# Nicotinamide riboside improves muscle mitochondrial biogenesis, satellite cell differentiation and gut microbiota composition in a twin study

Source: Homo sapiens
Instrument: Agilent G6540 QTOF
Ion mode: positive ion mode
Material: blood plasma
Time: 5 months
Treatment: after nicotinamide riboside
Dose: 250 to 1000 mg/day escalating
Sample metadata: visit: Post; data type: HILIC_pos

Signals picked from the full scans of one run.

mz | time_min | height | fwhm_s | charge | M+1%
556.442 | 0.48 | 4.8e3 | 4 | - | -
317.210 | 0.48 | 3.3e3 | 5 | - | -
331.130 | 0.48 | 2.4e3 | 2 | - | -
387.193 | 0.49 | 8.9e4 | 2 | 1 | 20
207.159 | 0.49 | 3.1e4 | 2 | - | -
431.231 | 0.49 | 1.7e4 | 2 | - | -
431.315 | 0.49 | 1.3e4 | 2 | 1 | 29
471.347 | 0.49 | 7.3e3 | 2 | - | -
200.165 | 0.49 | 6.7e3 | 2 | - | -
430.244 | 0.49 | 6.2e3 | 4 | - | -
109.101 | 0.49 | 5.3e3 | 2 | - | -
362.117 | 0.49 | 4.4e3 | 2 | - | -
127.112 | 0.49 | 4.3e3 | 2 | - | -
73.065 | 0.49 | 3.1e3 | 2 | - | -
804.458 | 0.49 | 3.0e3 | 2 | - | -
600.468 | 0.49 | 2.8e3 | 5 | - | -
752.372 | 0.49 | 2.3e3 | 4 | - | -
271.063 | 0.50 | 2.7e4 | 2 | - | -
311.128 | 0.50 | 2.4e4 | 2 | - | -
182.058 | 0.50 | 1.8e4 | 2 | - | -
165.031 | 0.50 | 9.1e3 | 2 | - | -
273.061 | 0.50 | 8.7e3 | 2 | - | -
338.181 | 0.50 | 7.7e3 | 2 | - | -
406.208 | 0.50 | 4.3e3 | 2 | - | -
325.107 | 0.50 | 3.9e3 | 2 | - | -
514.286 | 0.51 | 5.8e4 | 2 | 1 | 26
384.082 | 0.51 | 3.8e4 | 2 | - | -
249.134 | 0.51 | 2.6e4 | 2 | 1 | 11
655.316 | 0.51 | 9.7e3 | 2 | 1 | 36
583.254 | 0.51 | 7.5e3 | 3 | - | -
136.112 | 0.51 | 7.0e3 | 12 | - | -
470.259 | 0.51 | 3.6e3 | 2 | - | -
582.247 | 0.51 | 3.5e3 | 2 | - | -
316.119 | 0.51 | 3.1e3 | 2 | - | -
512.270 | 0.51 | 3.0e3 | 6 | 1 | 26
536.270 | 0.51 | 2.8e3 | 2 | - | -
336.321 | 0.51 | 2.5e3 | 4 | - | -
266.160 | 0.52 | 3.1e4 | 2 | 1 | 11
251.185 | 0.52 | 2.3e3 | 3 | - | -
250.065 | 0.53 | 5.4e4 | 2 | - | -
284.331 | 0.53 | 1.0e4 | 2 | - | -
547.222 | 0.53 | 4.9e3 | 3 | - | -
301.119 | 0.53 | 3.3e3 | 5 | - | -
111.117 | 0.53 | 2.4e3 | 3 | - | -
212.145 | 0.53 | 2.3e3 | 11 | - | -
211.144 | 0.54 | 5.9e3 | 3 | - | -
287.059 | 0.54 | 4.9e3 | 2 | - | -
396.223 | 0.54 | 4.0e3 | 2 | - | -
203.106 | 0.54 | 2.7e3 | 2 | - | -
318.134 | 0.54 | 2.5e3 | 2 | - | -
195.088 | 0.55 | 1.5e5 | 2 | - | -
218.129 | 0.55 | 8.3e4 | 2 | 1 | 12
363.217 | 0.55 | 1.3e4 | 2 | 1 | 27
198.053 | 0.56 | 5.2e4 | 2 | - | -
181.026 | 0.56 | 2.7e4 | 2 | - | -
225.063 | 0.56 | 9.9e3 | 2 | - | -
197.129 | 0.56 | 7.2e3 | 2 | - | -
204.113 | 0.56 | 6.9e3 | 2 | - | -
152.070 | 0.56 | 6.0e3 | 2 | - | -
370.207 | 0.56 | 4.9e3 | 2 | - | -
255.113 | 0.57 | 6.4e4 | 2 | 1 | 15
237.102 | 0.57 | 5.9e4 | 2 | 1 | 16
299.150 | 0.57 | 1.1e4 | 2 | - | -
194.097 | 0.57 | 6.9e3 | 2 | - | -
593.333 | 0.57 | 6.2e3 | 2 | 1 | 47
595.348 | 0.57 | 5.6e3 | 2 | - | -
300.158 | 0.57 | 2.6e3 | 2 | - | -
436.234 | 0.58 | 4.0e4 | 2 | 1 | 27
292.075 | 0.58 | 3.9e4 | 2 | 1 | 16
480.272 | 0.58 | 7.5e3 | 2 | - | -
597.363 | 0.58 | 6.4e3 | 2 | 1 | 34
294.110 | 0.58 | 3.5e3 | 2 | - | -
114.092 | 0.59 | 1.1e6 | 2 | 1 | 6
227.176 | 0.59 | 8.7e4 | 2 | - | -
776.538 | 0.59 | 4.4e3 | 3 | 1 | 50
210.222 | 0.59 | 2.6e3 | 2 | - | -
69.070 | 0.59 | 2.4e3 | 2 | - | -
583.255 | 0.60 | 3.1e4 | 2 | - | -
220.146 | 0.60 | 3.8e3 | 2 | - | -
582.247 | 0.60 | 2.9e3 | 2 | - | -
331.129 | 0.60 | 2.6e3 | 3 | - | -
333.145 | 0.61 | 7.2e3 | 4 | 1 | 23
349.140 | 0.61 | 6.2e3 | 3 | - | -
158.118 | 0.61 | 4.9e3 | 2 | - | -
503.324 | 0.61 | 2.5e3 | 2 | - | -
284.171 | 0.62 | 8.6e3 | 2 | - | -
267.145 | 0.62 | 7.7e3 | 2 | - | -
325.172 | 0.62 | 7.0e3 | 2 | - | -
228.196 | 0.62 | 3.4e3 | 4 | - | -
132.102 | 0.62 | 2.7e3 | 4 | - | -
402.356 | 0.62 | 2.4e3 | 2 | - | -
177.103 | 0.63 | 1.2e5 | 2 | 1 | 12
663.454 | 0.63 | 2.0e4 | 4 | 1 | 47
460.276 | 0.63 | 1.1e4 | 2 | 1 | 24
134.060 | 0.63 | 7.2e3 | 2 | - | -
707.491 | 0.63 | 2.7e3 | 4 | 1 | 59
665.245 | 0.64 | 1.6e4 | 3 | 1 | 40
584.261 | 0.64 | 1.6e4 | 5 | - | -
144.102 | 0.64 | 8.9e3 | 2 | - | -
144.982 | 0.64 | 8.4e3 | 5 | - | -
144.175 | 0.64 | 6.9e3 | 2 | - | -
166.159 | 0.64 | 4.5e3 | 2 | - | -
103.955 | 0.64 | 2.4e3 | 5 | - | -
100.076 | 0.65 | 3.8e4 | 2 | - | -
235.181 | 0.65 | 7.4e3 | 2 | - | -
228.232 | 0.65 | 7.2e3 | 3 | - | -
876.682 | 0.65 | 5.5e3 | 2 | 1 | 55
874.666 | 0.65 | 5.3e3 | 2 | 1 | 49
878.698 | 0.65 | 5.1e3 | 2 | 1 | 49
872.650 | 0.65 | 4.6e3 | 2 | 1 | 61
512.464 | 0.65 | 2.9e3 | 2 | - | -
818.606 | 0.66 | 1.5e5 | 2 | 1 | 49
790.576 | 0.66 | 1.1e5 | 2 | 1 | 47
854.569 | 0.66 | 3.1e4 | 2 | 1 | 55
246.124 | 0.66 | 2.9e4 | 2 | - | -
816.590 | 0.66 | 2.9e4 | 3 | 1 | 59
856.583 | 0.66 | 2.0e4 | 2 | 1 | 44
848.650 | 0.66 | 1.2e4 | 4 | - | -
850.666 | 0.66 | 1.1e4 | 2 | 1 | 49
846.634 | 0.66 | 1.0e4 | 2 | 1 | 55
858.599 | 0.66 | 1.0e4 | 2 | 1 | 47
860.615 | 0.66 | 1.0e4 | 2 | 1 | 47
862.632 | 0.66 | 8.0e3 | 2 | 1 | 49
844.620 | 0.66 | 5.7e3 | 2 | 1 | 47
852.554 | 0.66 | 3.6e3 | 2 | - | -
842.603 | 0.66 | 2.2e3 | 2 | - | -
834.602 | 0.67 | 7.0e5 | 2 | 1 | 51
794.607 | 0.67 | 4.4e5 | 2 | 1 | 50
766.576 | 0.67 | 3.3e5 | 2 | 1 | 45
768.591 | 0.67 | 2.6e5 | 2 | 1 | 40
832.587 | 0.67 | 2.6e5 | 2 | 1 | 50
792.591 | 0.67 | 2.4e5 | 2 | 1 | 48
830.570 | 0.67 | 6.7e4 | 2 | 1 | 52
130.159 | 0.67 | 4.2e4 | 2 | 1 | 9
765.562 | 0.67 | 1.8e4 | 2 | - | -
181.072 | 0.67 | 1.6e4 | 4 | 1 | 10
828.553 | 0.67 | 7.6e3 | 2 | 1 | 51
806.571 | 0.68 | 2.5e6 | 2 | 1 | 50
808.585 | 0.68 | 1.4e6 | 2 | 1 | 42
810.602 | 0.68 | 1.2e6 | 2 | 1 | 47
1588.136 | 0.68 | 1.2e5 | 2 | 1 | 91
804.556 | 0.68 | 6.8e4 | 4 | 1 | 52
742.576 | 0.68 | 5.7e4 | 2 | 1 | 43
1575.156 | 0.68 | 1.4e4 | 3 | 1 | 125
1550.149 | 0.68 | 1.4e4 | 2 | 1 | 84
1549.140 | 0.68 | 7.6e3 | 3 | - | -
782.572 | 0.69 | 2.9e6 | 2 | 1 | 47
784.586 | 0.69 | 1.8e6 | 2 | 1 | 43
786.602 | 0.69 | 1.3e6 | 3 | 1 | 43
780.556 | 0.69 | 7.0e5 | 2 | 1 | 48
1564.135 | 0.69 | 1.2e5 | 2 | 1 | 91
426.359 | 0.69 | 2.2e4 | 2 | 1 | 29
779.543 | 0.69 | 1.0e4 | 2 | - | -
1527.145 | 0.69 | 5.9e3 | 2 | - | -
1524.134 | 0.69 | 4.3e3 | 2 | 1 | 92
428.373 | 0.69 | 4.2e3 | 4 | - | -
740.559 | 0.69 | 3.0e3 | 3 | 1 | 57
716.559 | 0.69 | 2.6e3 | 3 | 1 | 50
758.571 | 0.70 | 5.9e6 | 2 | 1 | 46
756.556 | 0.70 | 3.7e5 | 3 | 1 | 43
1516.135 | 0.70 | 2.9e5 | 2 | 1 | 88
1540.134 | 0.70 | 1.5e5 | 2 | 1 | 86
1538.117 | 0.70 | 3.9e4 | 2 | 1 | 88
1514.116 | 0.70 | 3.6e4 | 2 | 1 | 91
184.074 | 0.70 | 2.6e4 | 3 | 1 | 7
400.343 | 0.70 | 1.9e4 | 3 | 1 | 22
755.541 | 0.70 | 1.4e4 | 2 | - | -
718.570 | 0.70 | 6.3e3 | 4 | - | -
1512.104 | 0.70 | 6.3e3 | 2 | 1 | 85
125.000 | 0.70 | 4.6e3 | 3 | - | -
1500.129 | 0.70 | 3.1e3 | 2 | 1 | 92
732.555 | 0.71 | 2.8e5 | 2 | 1 | 42
730.539 | 0.71 | 1.1e5 | 2 | 1 | 40
706.539 | 0.71 | 4.0e4 | 2 | 1 | 37
185.129 | 0.71 | 3.6e4 | 2 | 1 | 9
195.123 | 0.71 | 2.9e4 | 3 | 1 | 12
1490.115 | 0.71 | 2.5e4 | 2 | 1 | 79
704.522 | 0.71 | 1.8e4 | 2 | 1 | 45
818.593 | 0.71 | 1.6e4 | 2 | 1 | 47
822.567 | 0.71 | 1.1e4 | 2 | 1 | 50
398.326 | 0.71 | 1.0e4 | 2 | 1 | 27
1488.101 | 0.71 | 1.0e4 | 2 | 1 | 85
1530.140 | 0.71 | 8.1e3 | 5 | - | -
816.574 | 0.71 | 7.8e3 | 6 | 1 | 54
824.576 | 0.71 | 7.0e3 | 4 | 1 | 48
826.594 | 0.71 | 5.3e3 | 5 | 1 | 47
396.310 | 0.71 | 4.0e3 | 2 | - | -
1560.145 | 0.71 | 3.9e3 | 2 | - | -
212.150 | 0.71 | 3.6e3 | 4 | - | -
1557.136 | 0.71 | 3.6e3 | 4 | - | -
721.562 | 0.71 | 2.7e3 | 2 | - | -
828.605 | 0.71 | 2.7e3 | 4 | 1 | 47
476.307 | 0.71 | 2.6e3 | 2 | - | -
126.091 | 0.71 | 2.5e3 | 2 | - | -
388.254 | 0.71 | 2.4e3 | 2 | - | -
344.228 | 0.71 | 2.3e3 | 2 | - | -
123.056 | 0.71 | 2.2e3 | 3 | - | -
370.295 | 0.72 | 7.3e4 | 2 | 1 | 23
790.560 | 0.72 | 4.2e4 | 4 | 1 | 44
800.580 | 0.72 | 3.3e4 | 2 | 1 | 45
1342.832 | 0.72 | 2.3e4 | 2 | 1 | 76
802.594 | 0.72 | 2.3e4 | 2 | 1 | 50
372.311 | 0.72 | 1.7e4 | 2 | 1 | 20
750.544 | 0.72 | 1.7e4 | 3 | 1 | 46
799.570 | 0.72 | 1.5e4 | 2 | - | -
358.295 | 0.72 | 1.3e4 | 2 | 1 | 24
316.212 | 0.72 | 1.1e4 | 2 | 1 | 23
678.507 | 0.72 | 1.1e4 | 2 | 1 | 40
752.554 | 0.72 | 8.5e3 | 2 | - | -
122.097 | 0.72 | 7.9e3 | 13 | - | -
392.280 | 0.72 | 7.4e3 | 2 | - | -
1533.130 | 0.72 | 7.3e3 | 4 | 1 | 78
1508.105 | 0.72 | 3.6e3 | 2 | 1 | 69
168.123 | 0.72 | 2.5e3 | 2 | - | -
585.271 | 0.73 | 1.4e5 | 2 | 1 | 35
774.566 | 0.73 | 1.2e5 | 2 | 1 | 42
368.280 | 0.73 | 2.5e4 | 2 | 1 | 27
724.527 | 0.73 | 1.1e4 | 2 | 1 | 43
184.170 | 0.73 | 1.1e4 | 2 | - | -
1366.830 | 0.73 | 6.5e3 | 2 | 1 | 72
151.097 | 0.73 | 6.2e3 | 4 | - | -
570.309 | 0.73 | 4.8e3 | 2 | - | -
583.255 | 0.73 | 4.6e3 | 4 | 1 | 44
858.585 | 0.73 | 3.5e3 | 5 | 1 | 49
581.239 | 0.73 | 3.0e3 | 2 | - | -
846.543 | 0.73 | 2.7e3 | 7 | 1 | 42
356.280 | 0.74 | 1.1e4 | 4 | 1 | 20
812.543 | 0.74 | 8.2e3 | 6 | 1 | 45
114.092 | 0.74 | 5.0e3 | 7 | - | -
599.390 | 0.74 | 4.9e3 | 2 | 1 | 41
842.589 | 0.74 | 4.3e3 | 4 | 1 | 44
726.541 | 0.74 | 3.9e3 | 2 | 1 | 44
722.512 | 0.74 | 3.8e3 | 4 | 1 | 48
856.570 | 0.74 | 3.5e3 | 4 | - | -
854.554 | 0.74 | 2.8e3 | 15 | 1 | 53
300.201 | 0.74 | 2.7e3 | 4 | - | -
344.280 | 0.75 | 5.2e4 | 2 | 1 | 20
764.524 | 0.75 | 1.5e4 | 3 | 1 | 51
830.557 | 0.75 | 7.4e3 | 5 | - | -
840.573 | 0.75 | 7.3e3 | 4 | 1 | 44
366.265 | 0.75 | 6.5e3 | 3 | - | -
767.570 | 0.75 | 4.6e3 | 4 | - | -
136.112 | 0.75 | 3.7e3 | 16 | 1 | 14
342.264 | 0.76 | 6.5e4 | 3 | 1 | 21
814.559 | 0.76 | 1.2e4 | 5 | 1 | 49
838.558 | 0.76 | 1.0e4 | 4 | 1 | 44
740.522 | 0.76 | 6.7e3 | 3 | 1 | 43
193.098 | 0.77 | 1.0e4 | 2 | - | -
796.547 | 0.77 | 9.7e3 | 3 | - | -
138.128 | 0.77 | 4.8e3 | 2 | - | -
424.358 | 0.77 | 2.9e3 | 3 | - | -
923.012 | 0.78 | 6.8e3 | 20 | - | -
330.264 | 0.78 | 4.4e3 | 4 | 1 | 24
663.453 | 0.78 | 3.1e3 | 20 | 1 | 58
139.050 | 0.79 | 2.3e3 | 3 | - | -
338.342 | 0.80 | 1.2e4 | 34 | - | -
438.379 | 0.80 | 5.0e3 | 155 | - | -
130.159 | 0.80 | 3.7e3 | 12 | - | -
716.525 | 0.80 | 3.2e3 | 2 | 1 | 45
650.438 | 0.80 | 2.6e3 | 5 | 1 | 45
748.532 | 0.80 | 2.5e3 | 3 | - | -
424.363 | 0.81 | 2.7e3 | 131 | 1 | 46
316.249 | 0.82 | 1.6e5 | 4 | 1 | 16
153.066 | 0.82 | 1.4e5 | 4 | 1 | 8
328.249 | 0.82 | 2.6e4 | 4 | 1 | 19
291.146 | 0.83 | 1.5e4 | 3 | 1 | 21
140.144 | 0.83 | 1.4e4 | 4 | 1 | 15
146.082 | 0.83 | 3.6e3 | 3 | - | -
136.039 | 0.84 | 1.0e4 | 2 | - | -
144.982 | 0.84 | 8.8e3 | 19 | - | -
338.233 | 0.84 | 4.4e3 | 4 | 1 | 15
310.311 | 0.84 | 4.1e3 | 38 | - | -
496.420 | 0.84 | 2.2e3 | 34 | - | -
174.149 | 0.86 | 4.3e4 | 2 | 1 | 10
284.171 | 0.86 | 1.7e4 | 2 | - | -
267.144 | 0.86 | 9.0e3 | 2 | 1 | 16
103.955 | 0.86 | 4.0e3 | 9 | - | -
339.345 | 0.86 | 3.2e3 | 34 | - | -
183.113 | 0.86 | 2.6e3 | 3 | - | -
314.233 | 0.87 | 5.8e4 | 4 | 1 | 20
922.010 | 0.87 | 3.3e4 | 19 | - | -
121.051 | 0.87 | 6.8e3 | 18 | - | -
190.144 | 0.87 | 3.2e3 | 3 | - | -
512.415 | 0.87 | 2.4e3 | 155 | - | -
158.154 | 0.88 | 2.9e3 | 19 | - | -
184.170 | 0.89 | 4.1e4 | 3 | 1 | 13
601.265 | 0.89 | 5.6e3 | 5 | 1 | 40
124.111 | 0.89 | 3.2e3 | 3 | - | -
442.352 | 0.89 | 2.9e3 | 4 | - | -
312.217 | 0.90 | 1.6e4 | 3 | 1 | 16
347.088 | 0.90 | 7.9e3 | 3 | 1 | 18
160.097 | 0.90 | 4.4e3 | 3 | - | -
146.081 | 0.90 | 2.4e3 | 3 | - | -
156.138 | 0.91 | 4.6e3 | 3 | - | -
811.669 | 0.92 | 4.0e4 | 5 | 1 | 58
813.683 | 0.92 | 2.6e4 | 5 | 1 | 44
300.215 | 0.92 | 5.9e3 | 4 | - | -
371.327 | 0.92 | 3.0e3 | 3 | - | -
805.620 | 0.92 | 2.4e3 | 5 | - | -
785.653 | 0.93 | 2.3e4 | 6 | 1 | 52
809.651 | 0.93 | 7.5e3 | 6 | 1 | 55
799.667 | 0.93 | 6.6e3 | 5 | 1 | 38
129.103 | 0.93 | 4.9e3 | 3 | - | -
362.151 | 0.93 | 4.4e3 | 3 | - | -
416.336 | 0.93 | 2.8e3 | 2 | 1 | 25
448.305 | 0.93 | 2.8e3 | 3 | 1 | 45
807.634 | 0.93 | 2.8e3 | 5 | - | -
358.259 | 0.93 | 2.6e3 | 6 | 1 | 27
797.651 | 0.93 | 2.6e3 | 5 | 1 | 45
288.217 | 0.94 | 1.1e5 | 3 | 1 | 16
783.634 | 0.94 | 6.3e3 | 5 | - | -
308.165 | 0.94 | 3.0e3 | 2 | - | -
310.202 | 0.95 | 5.0e4 | 4 | 1 | 15
311.205 | 0.95 | 9.5e3 | 4 | - | -
759.633 | 0.95 | 9.0e3 | 5 | - | -
190.144 | 0.95 | 4.1e3 | 3 | - | -
276.198 | 0.95 | 3.6e3 | 5 | - | -
414.321 | 0.95 | 3.1e3 | 3 | - | -
757.621 | 0.96 | 1.2e4 | 5 | - | -
150.058 | 0.96 | 1.2e4 | 2 | 1 | 9
86.060 | 0.96 | 3.4e3 | 2 | - | -
284.295 | 0.96 | 2.8e3 | 39 | - | -
350.326 | 0.96 | 2.4e3 | 40 | - | -
412.307 | 0.96 | 2.2e3 | 3 | 1 | 39
228.196 | 0.97 | 3.2e3 | 18 | - | -
116.107 | 0.97 | 2.8e3 | 3 | - | -
666.333 | 0.98 | 7.0e3 | 4 | 1 | 40
482.405 | 0.98 | 3.9e3 | 46 | - | -
146.980 | 0.98 | 3.8e3 | 18 | - | -
274.184 | 0.98 | 3.3e3 | 2 | - | -
731.605 | 0.99 | 2.8e4 | 5 | 1 | 38
729.591 | 1.00 | 5.1e4 | 4 | 1 | 45
343.296 | 1.00 | 8.6e3 | 4 | 1 | 22
727.574 | 1.00 | 8.1e3 | 5 | 1 | 52
388.305 | 1.00 | 6.3e3 | 3 | 1 | 26
386.290 | 1.01 | 7.3e3 | 4 | 1 | 25
717.590 | 1.01 | 5.1e3 | 5 | 1 | 51
715.575 | 1.01 | 2.6e3 | 5 | 1 | 56
394.353 | 1.02 | 4.7e3 | 155 | - | -
703.576 | 1.03 | 2.4e5 | 6 | 1 | 40
725.557 | 1.03 | 3.1e3 | 7 | 1 | 48
741.529 | 1.03 | 2.2e3 | 6 | 1 | 44
701.560 | 1.04 | 1.2e5 | 5 | 1 | 43
274.201 | 1.04 | 2.1e3 | 3 | 1 | 22
286.202 | 1.05 | 1.2e5 | 4 | 1 | 15
61.040 | 1.05 | 2.5e4 | 3 | - | -
121.072 | 1.05 | 5.3e3 | 2 | - | -
184.074 | 1.05 | 3.3e3 | 7 | - | -
180.066 | 1.06 | 2.7e3 | 3 | - | -
689.559 | 1.07 | 1.8e4 | 6 | 1 | 45
675.544 | 1.08 | 6.5e4 | 4 | 1 | 40
198.128 | 1.08 | 2.9e3 | 43 | 1 | 24
673.528 | 1.09 | 1.7e4 | 4 | 1 | 42
414.300 | 1.11 | 4.8e3 | 5 | 1 | 36
494.358 | 1.11 | 3.3e3 | 4 | 1 | 30
661.528 | 1.11 | 2.5e3 | 4 | 1 | 38
432.311 | 1.12 | 6.6e3 | 5 | 1 | 36
360.275 | 1.12 | 6.2e3 | 3 | 1 | 27
220.118 | 1.12 | 6.0e3 | 2 | 1 | 10
142.123 | 1.12 | 2.9e3 | 5 | - | -
647.512 | 1.13 | 7.5e3 | 4 | 1 | 38
450.321 | 1.13 | 4.7e3 | 4 | 1 | 26
358.259 | 1.13 | 3.0e3 | 3 | - | -
120.065 | 1.14 | 3.3e3 | 4 | - | -
139.050 | 1.15 | 9.5e3 | 3 | 1 | 5
151.096 | 1.16 | 2.6e3 | 9 | - | -
260.186 | 1.17 | 2.3e4 | 3 | 1 | 15
192.160 | 1.17 | 1.2e4 | 4 | 1 | 15
508.376 | 1.17 | 4.4e3 | 4 | 1 | 31
619.480 | 1.18 | 2.2e3 | 4 | 1 | 33
506.361 | 1.19 | 5.5e3 | 4 | 1 | 29
570.354 | 1.19 | 4.6e3 | 4 | 1 | 30
146.980 | 1.19 | 3.6e3 | 17 | - | -
568.340 | 1.20 | 1.4e4 | 4 | 1 | 34
121.051 | 1.20 | 6.0e3 | 18 | - | -
494.361 | 1.20 | 3.3e3 | 4 | - | -
544.340 | 1.21 | 5.2e4 | 4 | 1 | 27
524.372 | 1.22 | 1.9e5 | 4 | 1 | 26
546.355 | 1.22 | 2.2e4 | 4 | 1 | 32
548.368 | 1.22 | 3.6e3 | 4 | - | -
480.345 | 1.23 | 6.0e4 | 4 | 1 | 24
144.982 | 1.23 | 8.5e3 | 17 | - | -
1045.718 | 1.23 | 5.1e3 | 3 | 1 | 51
103.955 | 1.23 | 2.7e3 | 16 | - | -
522.356 | 1.24 | 2.4e5 | 4 | 1 | 27
542.324 | 1.25 | 1.1e4 | 4 | 1 | 34
1043.702 | 1.25 | 3.7e3 | 4 | 1 | 56
510.356 | 1.26 | 1.1e4 | 4 | 1 | 29
592.470 | 1.26 | 4.4e3 | 4 | 1 | 35
1041.684 | 1.27 | 4.1e3 | 6 | 1 | 66
118.123 | 1.27 | 3.0e3 | 3 | - | -
520.341 | 1.28 | 3.5e5 | 4 | 1 | 25
1015.672 | 1.29 | 2.3e4 | 3 | 1 | 55
552.401 | 1.29 | 4.9e3 | 4 | 1 | 27
508.341 | 1.29 | 2.5e3 | 3 | - | -
496.341 | 1.30 | 9.7e5 | 3 | 1 | 25
991.673 | 1.30 | 4.8e4 | 3 | 1 | 53
332.244 | 1.30 | 2.3e4 | 3 | 1 | 21
478.329 | 1.30 | 3.3e3 | 4 | 1 | 34
1013.653 | 1.30 | 2.2e3 | 3 | 1 | 47
